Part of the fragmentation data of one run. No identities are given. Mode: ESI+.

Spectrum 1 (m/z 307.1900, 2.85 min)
70.0721=41.6
72.0869=26.5
84.0508=15.3
84.0869=29.7
86.1023=83.9
110.0765=68.2
116.0755=23.8
120.0856=21.9
129.1067=25.3
130.0676=14.1
130.0932=18.8
136.0808=15.4
146.0651=14.3
156.0825=15.4
158.0970=33.3
162.0612=18.8
170.1014=25.2
175.1235=100.0
183.1159=18.9
187.1485=16.7
188.0767=15.0
201.1293=17.2
221.1680=15.4
264.2099=25.4
266.1904=15.3
272.1760=59.9
274.1890=15.0
305.1607=45.6

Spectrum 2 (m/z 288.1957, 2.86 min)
70.0719=27.0
72.0869=13.1
84.0858=31.7
86.1020=100.0
110.0761=28.5
112.0920=12.2
116.0759=59.2
120.0865=58.6
127.0897=11.8
129.1072=49.1
130.0716=12.3
130.0917=29.3
136.0808=11.0
143.1233=87.9
146.0649=11.1
147.1190=15.8
156.0849=12.5
159.0956=16.1
172.1009=13.1
175.1236=21.3
187.1101=14.3
210.0506=12.1
215.1082=16.4
217.1091=13.5
229.1012=11.7
264.0211=11.1
282.0335=10.6
286.1069=15.8

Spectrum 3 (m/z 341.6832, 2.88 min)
86.1024=34.3
110.0763=100.0
116.0763=10.6
120.0850=14.1
122.0761=8.2
127.0919=9.8
129.1060=7.2
136.0829=11.2
137.0645=10.6
141.0693=7.5
141.1075=14.3
152.0760=6.4
156.0805=9.7
159.0811=7.1
162.0590=9.6
166.0900=7.7
178.0561=9.4
186.1279=12.5
200.1429=6.2
201.1255=8.0
207.0913=6.9
221.1095=11.8
235.0862=8.3
250.0975=6.4
252.1116=9.3
253.0975=9.5
306.1246=11.3
324.1328=11.2

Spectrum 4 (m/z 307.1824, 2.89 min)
70.0719=88.6
84.0507=13.9
84.0870=19.4
86.1026=28.1
110.0765=30.6
112.0925=100.0
116.0764=9.2
120.0864=14.6
128.0761=21.4
129.1076=15.0
130.0703=14.2
130.0941=10.6
136.0811=12.0
137.0647=41.7
147.1194=11.7
156.0839=21.2
158.0983=12.5
170.1005=23.2
175.1232=39.2
183.1179=10.0
201.1290=18.7
203.0371=11.2
221.0479=18.1
264.2092=17.2
272.1745=22.0
274.1896=9.2
305.1594=14.9
307.1807=29.6

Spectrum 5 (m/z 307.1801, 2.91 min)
70.0715=100.0
72.0865=6.0
84.0505=5.2
84.0876=8.2
86.1023=23.4
110.0759=16.9
112.0919=71.5
116.0749=8.9
120.0866=8.4
128.0758=20.9
130.0683=6.4
130.0905=8.2
137.0638=29.4
138.0697=5.4
147.1172=7.5
156.0817=10.9
170.1010=20.2
175.1218=20.8
176.0858=5.3
201.1263=7.1
203.0381=14.5
220.1852=5.8
221.0483=10.2
221.1071=5.1
272.1732=9.6
290.1567=4.9
305.1594=11.3
307.1801=23.1

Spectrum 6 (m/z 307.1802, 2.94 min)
70.0718=100.0
84.0500=10.2
84.0853=13.1
86.1019=31.7
110.0765=32.1
112.0918=66.2
116.0759=10.7
120.0857=21.5
128.0746=14.5
129.1072=11.6
130.0701=9.3
130.0931=11.6
132.0502=9.2
136.0806=16.9
137.0639=29.2
138.0704=10.4
146.0651=9.6
156.0821=9.8
158.0966=11.4
162.0599=12.6
170.0996=15.2
175.1227=25.3
191.0766=9.4
203.0373=9.7
272.1740=9.7
282.0269=8.7
305.1541=9.0
307.1801=14.1

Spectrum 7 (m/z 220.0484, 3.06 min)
91.0586=2.9
105.0529=3.3
107.0534=18.5
110.0770=5.1
117.0627=4.7
118.0695=5.8
120.0837=2.8
122.0681=2.3
128.0541=28.4
129.0582=6.6
130.0713=3.3
132.0476=6.9
134.0285=2.6
145.0559=11.0
146.0648=100.0
147.0680=6.2
160.0812=2.6
162.0588=6.3
174.0275=3.8
184.0118=12.8
186.0284=6.4
192.0352=3.6
194.0511=2.3
196.0343=2.3
202.0211=32.0
203.0246=4.9
204.0355=7.3
210.0444=2.5

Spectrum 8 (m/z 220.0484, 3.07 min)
84.0865=3.0
104.0558=4.7
107.0536=20.5
110.0774=4.5
117.0611=5.0
118.0713=10.2
120.0853=3.7
121.0698=3.1
122.0651=3.0
128.0545=44.1
129.0584=7.7
130.0697=9.3
132.0494=14.4
133.0606=5.6
145.0563=10.2
146.0654=100.0
147.0684=9.3
162.0233=3.0
162.0576=5.6
166.0022=3.8
174.0251=3.3
184.0111=19.9
186.0281=7.4
192.0376=8.5
202.0213=37.2
203.0247=4.6
204.0397=9.1
217.9925=3.6

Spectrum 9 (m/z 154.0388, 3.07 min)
91.0608=4.0
102.0524=12.3
104.0550=6.9
105.0503=8.7
117.0626=6.3
120.0309=4.5
128.0544=87.5
129.0616=100.0
130.0699=32.9
132.0495=45.3
133.0566=6.8
143.0344=4.5
144.0478=6.8
145.0555=8.1
146.0645=51.6

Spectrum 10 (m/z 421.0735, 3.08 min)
72.0874=4.2
86.1026=9.2
110.0759=5.6
120.0856=8.3
130.0917=4.3
132.1071=4.1
136.0807=18.0
146.0654=12.9
161.0960=5.6
186.0271=8.6
189.0932=4.8
202.0230=6.7
204.0381=9.8
220.0324=11.4
222.0488=14.1
230.0159=22.4
238.0426=13.2
240.0580=12.5
246.1282=5.1
247.1126=6.3
248.0267=58.7
249.0272=5.7
266.0372=100.0
267.0391=12.6
276.1966=4.3
284.0485=14.9
339.2313=5.0
421.0733=10.4

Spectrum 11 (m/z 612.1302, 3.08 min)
86.1031=2.5
136.0802=2.2
146.0648=3.7
174.0605=2.9
192.0706=3.8
230.0157=14.3
248.0269=36.6
249.0287=4.7
266.0372=65.7
267.0414=8.6
284.0468=7.3
418.1295=2.9
421.0734=100.0
422.0764=26.0
423.0807=3.2
439.0834=25.7
440.0863=6.7

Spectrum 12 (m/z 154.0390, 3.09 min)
56.9725=5.4
77.0461=7.3
91.0619=8.4
102.0523=13.4
104.0550=14.1
105.0486=16.9
107.0515=4.8
117.0616=8.6
119.0551=4.6
128.0547=61.3
129.0615=100.0
130.0703=39.9
132.0492=47.2
133.0569=16.3
144.0474=7.0
145.0551=9.2
146.0643=40.5
147.0685=5.1

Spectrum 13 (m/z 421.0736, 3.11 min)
70.0716=16.3
84.0870=15.3
86.1014=29.7
110.0763=29.7
120.0855=41.8
130.0917=13.6
131.0873=11.7
136.0806=34.0
146.0653=29.4
147.1169=22.5
159.0916=11.7
202.0902=15.9
222.0484=19.2
229.1590=15.2
230.0183=33.6
238.0438=20.2
240.0577=17.9
248.0277=59.1
258.1906=11.7
263.1440=37.4
266.0357=100.0
267.0392=12.6
275.2159=14.1
276.2003=35.2
284.0461=12.6
321.2223=20.2
326.2114=14.5
339.2331=34.3

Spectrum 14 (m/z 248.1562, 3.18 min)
84.0867=13.9
91.0601=9.2
103.0595=6.3
104.0668=4.6
107.0542=16.1
110.1017=3.6
112.1171=21.1
113.0762=9.8
119.0541=7.2
120.0627=5.8
121.0692=3.1
129.1434=5.4
131.0542=10.6
147.0485=2.9
155.1226=56.0
156.1267=3.9
178.0818=3.3
179.0905=6.3
181.0680=2.7
182.0764=7.9
197.1012=4.7
197.1318=3.2
207.0851=7.1
210.0721=14.9
211.0772=5.3
225.0950=100.0
226.0981=11.7
229.2057=4.0

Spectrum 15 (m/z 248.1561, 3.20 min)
84.0869=13.4
91.0600=9.2
103.0596=6.4
104.0673=5.3
107.0545=12.8
110.1021=2.5
112.1175=21.1
113.0762=11.1
119.0544=7.2
120.0621=9.8
129.1437=4.2
131.0546=10.6
154.0824=2.9
155.1230=58.8
156.1265=5.0
163.0435=3.8
178.0823=3.9
179.0901=6.7
181.0695=3.3
182.0772=8.2
197.1000=6.0
207.0848=6.0
210.0718=15.1
211.0776=4.6
212.1802=2.8
225.0954=100.0
226.0983=13.2
229.2065=4.8

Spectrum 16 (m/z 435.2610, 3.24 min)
70.0720=31.9
72.0872=31.0
84.0871=20.2
86.1028=100.0
88.0447=22.2
110.0766=26.5
116.0751=28.8
120.0857=80.9
129.1071=51.3
130.0924=26.6
136.0805=30.1
141.1077=32.3
147.1182=40.7
159.0961=29.2
173.1323=52.7
185.1682=96.7
187.1136=26.0
199.1124=84.7
201.1272=24.8
204.1384=76.6
215.1434=30.3
223.0320=25.7
227.1068=99.5
241.0445=20.0
301.1546=30.7
318.1803=38.3
329.1859=33.6
431.2652=30.7

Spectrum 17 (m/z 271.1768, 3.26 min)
84.0867=15.9
103.0593=4.7
107.0545=100.0
108.0581=10.4
112.1174=43.1
113.0756=10.1
119.0546=5.3
121.0695=18.3
129.1446=6.8
132.0620=4.6
133.0700=4.7
134.0759=5.5
135.0489=19.3
148.0556=5.5
149.0650=6.5
150.0722=56.8
151.0793=6.4
155.1227=56.4
156.1251=4.5
163.0797=22.3
165.0959=25.8
191.0749=44.8
205.0220=7.2
206.1225=14.4
211.0370=5.0
223.0309=9.0
229.2064=5.1
241.0439=8.6

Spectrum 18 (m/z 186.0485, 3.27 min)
77.0444=10.1
79.0608=5.8
91.0603=19.5
93.0751=8.8
95.0548=23.9
103.0592=34.0
104.0615=7.8
105.0496=18.5
107.0546=92.4
121.0693=100.0
133.0009=16.2
149.0623=6.8
151.0105=18.1
159.0148=6.8
169.0236=21.5
174.9922=6.5
175.0116=8.3
177.0273=12.3

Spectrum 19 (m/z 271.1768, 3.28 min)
84.0868=17.9
103.0591=2.8
105.0740=3.3
107.0544=100.0
108.0569=6.0
110.0763=3.0
112.1173=36.6
113.0761=10.2
121.0695=10.4
129.1432=6.3
132.0622=3.4
133.0688=4.5
134.0770=4.9
135.0491=15.5
148.0563=7.2
149.0624=3.7
150.0724=45.1
151.0786=6.5
155.1226=49.4
156.1257=4.8
163.0799=17.4
165.0957=21.6
191.0746=36.5
192.0792=3.4
197.1329=3.4
206.1220=10.7
212.1800=3.4
229.2067=4.2

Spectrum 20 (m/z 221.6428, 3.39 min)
72.0865=3.7
100.0811=2.4
105.0495=3.4
107.0545=100.0
108.0581=7.9
116.0549=2.7
121.0700=3.5
134.0647=4.3
144.0495=6.7
148.0437=2.2
149.0647=2.3
162.0598=35.4
163.0630=3.4
206.1218=20.1
207.1260=2.5

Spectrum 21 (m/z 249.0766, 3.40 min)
84.0871=16.2
91.0605=19.7
95.0537=6.6
103.0610=8.4
105.0738=7.5
107.0533=22.9
107.0910=8.9
110.0765=9.8
112.1163=25.5
113.0767=13.7
119.0554=8.6
120.0593=10.8
123.0485=7.8
129.1448=12.5
130.0723=11.4
131.0548=16.5
147.0463=13.4
155.1223=54.4
156.1267=14.9
161.1123=7.0
167.0750=43.0
179.0900=7.7
182.0751=10.4
205.0218=7.6
210.0712=18.3
223.0289=9.1
225.0956=100.0
226.0959=20.1

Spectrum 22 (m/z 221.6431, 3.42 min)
72.0869=3.2
103.0597=2.2
105.0478=3.3
107.0545=100.0
108.0579=5.4
116.0546=3.8
121.0691=3.4
134.0655=3.9
144.0491=6.1
149.0642=2.7
162.0598=38.1
163.0638=2.7
165.0278=2.8
206.1221=20.1

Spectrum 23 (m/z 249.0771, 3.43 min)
84.0869=17.0
91.0603=13.6
105.0490=6.4
105.0741=7.9
107.0546=21.0
110.0762=5.6
112.1178=24.5
113.0760=11.8
119.0537=8.1
120.0610=11.3
131.0521=7.9
131.0901=5.7
135.0513=4.7
147.0980=5.0
155.1230=61.3
156.1286=8.1
167.0751=6.3
179.0896=6.5
182.0796=8.5
197.1006=9.2
207.0853=6.8
207.1205=4.7
208.0851=4.8
210.0709=13.5
212.1828=5.2
223.0329=8.5
225.0949=100.0
226.0992=18.3

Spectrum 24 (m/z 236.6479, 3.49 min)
72.0878=4.9
91.0592=4.0
94.0477=5.1
105.0478=4.5
107.0539=70.0
108.0569=6.7
118.0701=7.7
120.0891=5.4
122.0416=21.0
131.0905=3.9
137.0651=100.0
138.0678=8.8
145.0814=3.8
146.0901=6.2
147.0965=15.9
148.0971=3.7
149.0735=3.4
161.1134=8.7
173.0760=16.6
174.0793=4.6
177.0644=5.4
188.0447=3.3
189.1081=7.1
191.0852=25.9
192.0876=3.5
206.1231=14.0
217.1024=4.9
234.9576=7.3

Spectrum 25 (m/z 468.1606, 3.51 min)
72.0871=3.4
86.1024=2.6
107.0538=6.1
120.0862=2.7
136.0815=3.4
137.0642=13.3
147.0487=2.9
149.0639=3.0
159.0961=2.6
179.0760=3.5
205.1383=6.6
206.1217=68.1
207.1237=3.3
220.1370=4.2
235.1470=8.1
236.1322=40.3
250.1478=10.6
253.1581=3.1
276.2106=5.7
277.1952=7.5
279.1748=2.6
294.2225=6.3
306.2207=5.7
307.2036=7.5
324.2317=7.7
352.0739=2.9
455.2569=23.9
468.1599=100.0

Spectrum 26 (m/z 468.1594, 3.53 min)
72.0870=4.7
86.1021=5.9
107.0544=7.1
112.1167=3.3
120.0866=6.1
136.0800=4.0
137.0647=16.0
147.0480=4.4
149.0651=5.3
177.0590=4.9
179.0741=5.0
205.1377=4.6
206.1218=100.0
207.1259=4.9
220.1361=4.1
235.1479=6.4
236.1318=42.1
250.1471=18.7
276.2105=3.3
277.1949=10.1
279.1742=3.5
294.2212=6.8
306.2213=5.6
307.2044=10.3
324.2311=9.2
454.2703=3.2
455.2561=43.7
468.1602=72.6

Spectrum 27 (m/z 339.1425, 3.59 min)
70.0724=28.4
86.1027=36.5
110.0765=22.7
116.0753=51.6
120.0856=100.0
121.0878=26.4
143.1239=19.3
154.0218=15.1
156.0731=14.9
171.0835=16.2
172.0339=37.9
179.0827=15.7
190.0428=23.6
192.0881=17.8
205.0893=14.9
208.0547=31.2
224.0656=13.9
228.1071=29.5
244.1043=14.0
245.1082=70.5
251.1095=35.7
253.1008=12.7
254.1135=42.3
257.1079=18.5
292.0904=14.1
301.0881=15.7
319.0993=21.4
329.0863=13.5

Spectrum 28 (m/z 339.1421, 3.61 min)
70.0715=31.0
86.1027=67.4
91.0598=18.7
116.0757=65.8
120.0857=100.0
121.0879=25.5
136.0808=25.1
143.1227=28.9
154.0238=36.1
171.0849=23.8
172.0314=46.6
177.0565=18.9
186.0870=21.4
190.0434=39.7
208.0544=48.1
228.1062=65.2
236.1024=30.9
244.0996=43.4
245.1088=98.6
251.1087=37.0
254.1133=82.5
260.1135=19.8
265.0899=21.7
266.1126=19.8
271.0982=21.6
274.1141=19.0
319.1030=42.0
329.0857=29.4

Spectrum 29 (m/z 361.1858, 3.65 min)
72.0872=3.6
79.0618=2.7
84.0881=4.9
86.1020=24.5
87.1053=2.8
95.0909=3.5
107.0546=4.7
110.0767=6.1
116.0751=4.7
120.0847=10.4
129.1090=2.7
130.0718=3.6
130.0912=4.0
132.0847=2.4
132.1075=3.3
136.0815=5.7
137.0654=2.7
138.0660=2.5
141.1057=2.7
147.1202=3.7
183.1194=3.1
196.0671=2.5
199.1832=5.5
201.1273=3.0
221.1059=3.1
289.1661=100.0
290.1713=13.6
361.1859=84.6

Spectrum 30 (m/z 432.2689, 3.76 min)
72.0880=15.0
86.1023=40.3
110.0763=20.2
120.0867=29.1
129.1066=16.2
130.0703=11.7
136.0809=55.6
137.0841=12.4
147.1165=16.5
159.0960=28.9
165.0229=14.7
170.0660=16.2
173.1335=15.4
187.1119=15.3
201.1266=11.1
215.1050=11.1
228.0672=100.0
228.1634=12.2
229.1625=15.9
251.1073=14.4
255.1161=19.9
256.1161=11.0
263.1434=19.8
273.1272=88.2
274.1262=32.5
279.0996=29.5
311.2046=11.1
429.2437=14.1

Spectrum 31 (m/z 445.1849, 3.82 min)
70.0724=3.2
72.0876=2.7
86.1020=13.0
110.0758=2.6
116.0760=3.3
120.0864=11.6
130.0691=3.8
136.0798=15.7
147.1197=2.7
156.0824=2.4
159.0957=8.7
167.0754=2.4
173.1332=8.8
180.1057=6.1
185.1697=9.6
187.1501=2.4
199.1842=2.4
206.1221=12.4
207.1236=2.7
213.1650=4.4
216.1047=3.3
229.1589=2.9
290.1085=2.3
299.1398=3.5
308.1149=3.2
377.2164=9.8
443.2290=2.5
445.1854=100.0

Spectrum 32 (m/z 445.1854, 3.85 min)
72.0874=5.6
86.1023=25.8
87.1044=3.6
107.0545=4.1
120.0861=19.2
130.0685=5.3
130.0898=4.8
132.0869=3.6
132.1066=4.4
136.0801=21.8
147.1194=3.5
159.0956=10.5
166.0908=3.7
170.0645=5.4
173.1327=20.8
180.1077=8.5
185.1698=10.5
190.0633=3.5
201.1279=7.2
206.1223=19.3
207.1245=4.2
213.1651=5.8
245.1897=4.5
299.1440=6.9
308.1172=3.6
317.1498=5.3
377.2155=24.6
445.1855=100.0

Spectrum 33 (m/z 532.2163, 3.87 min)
86.1035=9.0
110.0760=5.4
116.0751=7.2
120.0860=13.4
130.0912=6.0
132.0693=6.9
155.0877=2.2
159.0963=3.9
199.1866=5.2
201.1275=2.7
225.1635=7.8
227.1775=2.5
243.1373=4.1
243.1735=4.3
245.1535=13.3
253.1610=2.3
263.1425=11.1
273.1468=4.5
285.1381=2.4
302.1520=4.2
335.2375=2.8
375.1586=45.1
376.1622=9.1
393.1682=6.5
460.2521=3.1
530.1960=2.6
530.2535=2.6
532.2172=100.0

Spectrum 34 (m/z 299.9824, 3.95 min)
150.0063=2.1
177.0161=41.5
178.0153=4.5
179.0116=2.3
189.9675=26.2
190.9712=3.1
193.9775=30.4
194.9804=2.4
196.0099=5.1
203.0322=5.5
207.9787=43.2
208.9822=2.8
225.9886=69.3
226.9946=4.5
227.9856=3.4
235.0032=100.0
236.0069=14.2
236.9992=9.2
243.9985=66.2
245.0009=5.3
245.9951=2.9
262.0081=4.1
265.9648=2.1
281.0072=23.0
282.0102=3.3
283.9749=5.1
292.9779=3.4

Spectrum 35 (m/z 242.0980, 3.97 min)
94.0468=7.4
122.0415=16.1
137.0647=100.0
138.0685=7.6
150.0730=6.9
160.9957=26.6
162.0029=3.2
165.0446=3.2
174.0479=5.1
179.0060=35.0
180.0118=5.0
183.0791=3.0
187.0799=5.3
193.0215=4.4
197.0167=43.3
198.0215=4.2
205.0892=4.5
210.0240=4.0
211.0327=4.4
211.0794=6.7
215.0267=22.9
216.0318=3.3
220.0102=3.6
228.0363=3.3
229.0416=3.2
229.0891=10.2
238.0191=4.1
242.0993=4.6

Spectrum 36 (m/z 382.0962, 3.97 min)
86.1022=7.6
120.0859=28.7
137.0647=40.3
160.9964=6.7
174.0487=5.1
175.1220=6.3
176.1118=6.5
177.0163=13.7
179.0051=7.0
187.1492=6.6
193.9771=7.0
197.0155=10.2
199.1853=5.6
214.0740=11.7
215.0244=5.7
222.0872=9.4
225.9894=5.4
235.0030=42.7
236.0086=8.5
238.0174=5.9
242.0982=100.0
267.1729=5.1
278.0775=6.7
281.0084=28.7
310.9867=5.7
350.1190=7.7
356.0594=5.2
365.1434=5.2

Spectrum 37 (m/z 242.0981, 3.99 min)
94.0479=11.1
107.0556=5.0
122.0406=11.2
123.0494=3.1
137.0647=100.0
138.0679=7.6
150.0739=5.9
160.9961=19.6
162.0034=4.4
169.0709=3.9
174.0479=4.9
179.0067=28.8
180.0109=3.0
187.0803=5.9
197.0167=39.0
198.0228=5.1
205.0888=6.5
210.0240=3.2
211.0325=4.8
211.0799=9.6
215.0270=22.3
216.0321=5.1
228.0382=2.8
229.0387=3.1
229.0891=11.0
237.1393=2.8
238.0164=3.0
242.0989=3.0

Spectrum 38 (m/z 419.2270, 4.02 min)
130.0687=3.5
132.0847=2.3
137.0643=3.4
149.0650=2.8
159.0968=9.7
167.0757=5.8
170.0640=2.4
181.0550=5.1
187.0918=3.4
242.0994=2.1
258.1657=4.3
347.2071=100.0
348.2094=15.1
349.2139=2.0
419.2275=89.7

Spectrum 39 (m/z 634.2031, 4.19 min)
518.2258=3.2
522.2469=3.1
534.2206=10.5
535.2267=3.3
536.2370=100.0
537.2407=32.5
538.2378=7.8
554.2478=7.6
555.2518=2.6

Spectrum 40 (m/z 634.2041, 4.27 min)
345.1476=7.7
518.2244=2.9
522.2502=3.1
534.2205=8.1
535.2234=2.4
536.2375=100.0
537.2415=32.1
538.2373=7.9
554.2455=11.0
555.2473=2.4

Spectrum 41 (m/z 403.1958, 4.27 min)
120.0863=4.8
135.0832=3.5
137.0680=2.5
273.1378=3.2
273.1711=11.2
331.1761=100.0
332.1781=17.3
333.1837=3.6
345.1924=8.5
346.1906=2.2
357.1689=2.5
403.1965=91.7

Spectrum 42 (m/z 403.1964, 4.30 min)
95.0922=2.8
116.0734=4.2
119.0939=3.3
120.0868=7.7
121.0693=3.6
124.0822=3.0
126.0984=2.9
133.0708=3.7
133.1051=3.5
135.0846=4.5
138.0969=3.5
147.0520=2.8
153.0944=2.8
167.0748=3.8
169.0918=2.7
177.0600=3.5
180.1071=3.2
209.1113=7.6
211.1145=3.7
273.1723=8.5
322.1920=2.7
331.1757=100.0
332.1786=17.2
333.1814=4.5
336.1754=3.1
345.1917=12.3
401.2927=3.6
403.1968=91.7

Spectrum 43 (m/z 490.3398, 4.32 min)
72.0871=11.2
85.0341=8.5
86.1021=48.1
116.0748=11.2
120.0859=35.0
121.1077=10.3
144.1069=9.5
166.0910=10.7
173.1341=7.6
177.0586=6.8
184.0754=6.9
185.1689=48.0
199.1862=13.9
213.1646=39.2
227.1806=8.3
233.1680=26.0
234.1736=6.7
261.1618=16.7
265.2191=9.9
275.2023=13.2
279.1721=23.8
293.2160=23.3
294.2153=6.5
345.1505=10.8
351.1808=6.6
367.1824=13.4
410.2565=6.7
490.3399=100.0

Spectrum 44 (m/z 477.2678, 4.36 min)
85.0341=5.0
109.1066=1.9
120.0871=4.2
126.0281=3.8
133.1077=1.7
135.1222=2.0
147.1205=1.7
159.1195=1.8
187.1492=1.7
229.0783=2.3
247.0880=3.9
271.1276=2.5
279.2346=2.9
333.1797=2.6
337.2560=2.5
351.1887=10.7
352.1884=1.8
369.1960=7.9
370.2032=2.5
405.2486=79.2
406.2515=17.7
407.2573=1.7
433.1597=3.1
451.1675=2.3
452.1718=1.8
462.2738=3.2
475.2555=2.6
477.2692=100.0

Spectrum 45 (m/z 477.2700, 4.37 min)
85.0334=2.3
86.1015=1.9
109.1049=1.7
110.0765=1.9
126.0259=1.9
137.0643=1.7
145.1064=1.9
147.1208=1.7
229.0762=2.3
247.0911=2.6
271.1254=1.8
279.2353=2.4
287.1194=2.1
333.1770=2.9
337.2605=2.2
347.2095=1.9
351.1894=6.9
352.1893=2.8
369.1963=6.4
370.2007=1.9
387.2098=1.7
405.2483=71.8
406.2511=18.6
407.2551=3.2
433.1548=2.0
462.2679=2.8
475.2425=2.6
477.2696=100.0

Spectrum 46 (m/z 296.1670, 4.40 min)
95.0922=8.9
96.0865=14.7
105.0755=13.6
107.0561=11.0
107.0896=9.1
110.0655=45.7
121.1038=8.6
124.0807=100.0
125.0884=42.8
126.0942=8.7
136.0805=39.9
159.1207=9.0
164.0757=27.9
179.0594=10.3
180.1066=18.1
181.1057=8.5
181.9836=9.0
210.1175=12.0
211.1264=30.5
212.1296=10.6
225.1420=17.7
226.1466=10.8
269.1313=14.8
270.1382=8.5
283.1478=14.7
284.1515=12.2
285.1638=68.3
286.1687=17.1

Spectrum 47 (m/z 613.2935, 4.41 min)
116.0759=9.1
120.0860=8.9
148.0082=9.4
210.0800=16.6
263.1429=8.9
313.1541=9.9
321.1606=9.1
323.1644=9.6
325.1556=10.2
337.2552=8.9
343.1691=64.6
344.1716=19.2
365.1508=100.0
366.1539=28.2
395.2574=7.5
462.2681=24.7
484.2511=11.1
490.2346=23.6
491.2397=13.5
520.2712=11.3
536.2362=73.1
537.2428=26.4
538.2391=9.3
554.2478=9.3
591.3206=36.5
592.3231=17.1
593.3320=13.5
613.3023=62.9

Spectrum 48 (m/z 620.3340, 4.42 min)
136.0805=5.1
148.0085=16.1
206.1219=100.0
207.1224=17.2
235.1112=5.0
250.1466=9.0
277.1944=85.5
278.1973=16.6
307.2062=6.8
343.1679=6.4
373.1789=24.5
395.2579=11.5
442.2719=7.4
454.2723=82.0
455.2697=29.5
456.2661=7.7
464.2202=7.7
465.2273=8.9
466.2346=12.3
467.2401=6.3
472.2820=67.9
473.2858=24.0
484.2504=17.3
502.2605=16.7
520.2719=19.9
521.2762=5.4
591.3184=6.0
620.3359=30.3

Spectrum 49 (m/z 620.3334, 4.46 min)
148.0087=45.0
206.1217=100.0
207.1249=16.4
250.1474=12.7
277.1947=78.7
278.1972=16.1
307.2053=9.1
343.1688=12.2
373.1788=46.3
395.2594=27.6
442.2755=9.7
454.2720=71.6
455.2687=28.8
464.2209=22.7
465.2244=21.7
466.2351=71.5
467.2411=37.1
468.2501=22.6
472.2832=67.9
473.2861=24.6
484.2529=37.7
502.2608=43.8
503.2662=10.0
520.2720=54.2
521.2730=14.3
589.3024=11.7
591.3187=25.8
620.3352=21.4

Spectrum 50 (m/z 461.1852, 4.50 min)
84.0498=9.1
116.0751=6.2
120.0847=8.0
130.0560=15.0
136.0797=6.3
137.0647=14.0
148.0659=18.3
228.0507=8.4
250.1512=6.4
286.1852=5.5
304.1277=5.5
304.1937=11.2
314.1041=5.5
323.1009=10.1
332.1186=6.4
336.1125=7.1
364.1443=10.2
372.1562=14.4
373.1501=13.8
373.6548=5.6
384.1528=8.5
384.6570=7.0
393.1645=12.2
393.6622=5.9
394.1672=5.5
459.2415=8.0
459.2808=6.5
461.1852=100.0

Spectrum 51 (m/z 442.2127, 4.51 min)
105.0746=5.0
117.0392=5.1
120.0856=4.3
131.0761=5.9
137.0641=67.3
138.0695=10.5
145.0331=24.9
145.1052=4.6
157.1021=4.6
159.1255=4.6
177.0596=100.0
178.0628=11.0
179.0743=4.8
201.0569=11.9
248.1306=4.7
250.1476=30.7
251.1467=6.8
256.0637=8.5
265.1578=5.0
267.1747=15.8
291.0667=7.2
323.0944=30.1
324.0965=11.2
353.2540=7.3
375.2376=22.2
422.1622=16.0
439.1862=12.0
440.1618=4.3

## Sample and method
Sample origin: Mus musculus
MS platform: impact
Preparation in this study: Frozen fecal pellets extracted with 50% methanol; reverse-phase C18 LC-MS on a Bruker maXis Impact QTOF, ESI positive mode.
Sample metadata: method: LC-MS C18 positive ESI, maXis Impact; infection phase: post; material: feces; treatment: uninfected control; health: healthy; time: day 49 post-infection; extract: 50% methanol; latitude and longitude as deposited: 32.84 N, 117.26 W
